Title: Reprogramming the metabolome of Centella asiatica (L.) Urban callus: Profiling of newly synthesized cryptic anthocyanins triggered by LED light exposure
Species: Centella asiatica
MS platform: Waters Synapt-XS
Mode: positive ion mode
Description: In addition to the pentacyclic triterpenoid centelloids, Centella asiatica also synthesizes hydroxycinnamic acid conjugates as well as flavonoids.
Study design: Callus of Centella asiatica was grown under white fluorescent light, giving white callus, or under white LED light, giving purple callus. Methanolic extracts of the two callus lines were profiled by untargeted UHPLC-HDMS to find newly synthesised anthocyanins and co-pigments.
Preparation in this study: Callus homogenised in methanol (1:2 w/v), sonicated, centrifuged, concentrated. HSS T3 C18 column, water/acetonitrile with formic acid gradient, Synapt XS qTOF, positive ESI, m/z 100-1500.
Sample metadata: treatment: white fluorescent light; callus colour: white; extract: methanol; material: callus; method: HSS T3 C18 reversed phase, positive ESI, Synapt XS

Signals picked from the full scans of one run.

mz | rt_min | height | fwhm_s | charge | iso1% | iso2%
188.088 | 5.28 | 3.1e4 | 3 | - | - | -
206.120 | 5.28 | 4.6e3 | 4 | 1 | 11 | -
543.269 | 5.31 | 8.9e3 | 4 | 1 | 26 | 5
472.182 | 5.32 | 1.3e3 | 3 | 1 | 26 | 12
361.145 | 5.37 | 1.5e4 | 6 | - | - | -
357.192 | 5.37 | 8.3e2 | 3 | - | - | -
340.163 | 5.38 | 1.0e3 | 5 | - | - | -
356.189 | 5.39 | 6.0e3 | 6 | - | - | -
181.102 | 5.39 | 7.5e2 | 6 | - | - | -
285.123 | 5.39 | 6.8e2 | 5 | - | - | -
321.148 | 5.39 | 8.2e3 | 5 | 1 | 13 | 3
339.160 | 5.39 | 7.3e3 | 5 | - | - | -
231.072 | 5.39 | 5.0e3 | 5 | 1 | 11 | -
249.084 | 5.39 | 2.7e3 | 6 | 1 | 9 | -
303.136 | 5.40 | 1.2e4 | 5 | 1 | 14 | 3
362.148 | 5.40 | 1.7e3 | 7 | - | - | -
377.119 | 5.40 | 1.3e3 | 6 | - | - | -
400.220 | 5.40 | 8.3e2 | 7 | - | - | -
197.147 | 5.54 | 1.0e3 | 3 | - | - | -
215.159 | 5.55 | 9.0e3 | 3 | 1 | 10 | -
355.136 | 5.55 | 2.1e3 | 4 | 1 | 19 | -
163.055 | 5.56 | 1.2e3 | 4 | - | - | -
392.185 | 5.56 | 1.4e3 | 4 | - | - | -
247.141 | 5.57 | 8.1e2 | 2 | - | - | -
329.213 | 5.58 | 7.2e2 | 9 | - | - | -
454.236 | 5.60 | 1.4e3 | 4 | 1 | 21 | -
229.140 | 5.63 | 3.3e3 | 3 | 1 | 11 | -
261.115 | 5.67 | 1.9e3 | 3 | 1 | 12 | 6
362.147 | 5.71 | 2.1e3 | 6 | - | - | -
199.115 | 5.71 | 7.2e2 | 5 | - | - | -
377.120 | 5.72 | 1.8e3 | 6 | - | - | -
285.124 | 5.72 | 1.4e3 | 5 | - | - | -
400.219 | 5.72 | 7.4e2 | 7 | 1 | 26 | -
232.075 | 5.72 | 6.8e2 | 4 | - | - | -
303.136 | 5.72 | 1.7e4 | 5 | 1 | 13 | -
361.145 | 5.72 | 1.6e4 | 6 | - | - | -
356.188 | 5.73 | 1.4e4 | 6 | 1 | 14 | 3
321.148 | 5.73 | 1.1e4 | 4 | 1 | 14 | 2
339.159 | 5.73 | 7.3e3 | 4 | 1 | 15 | 3
231.072 | 5.73 | 7.2e3 | 5 | - | - | -
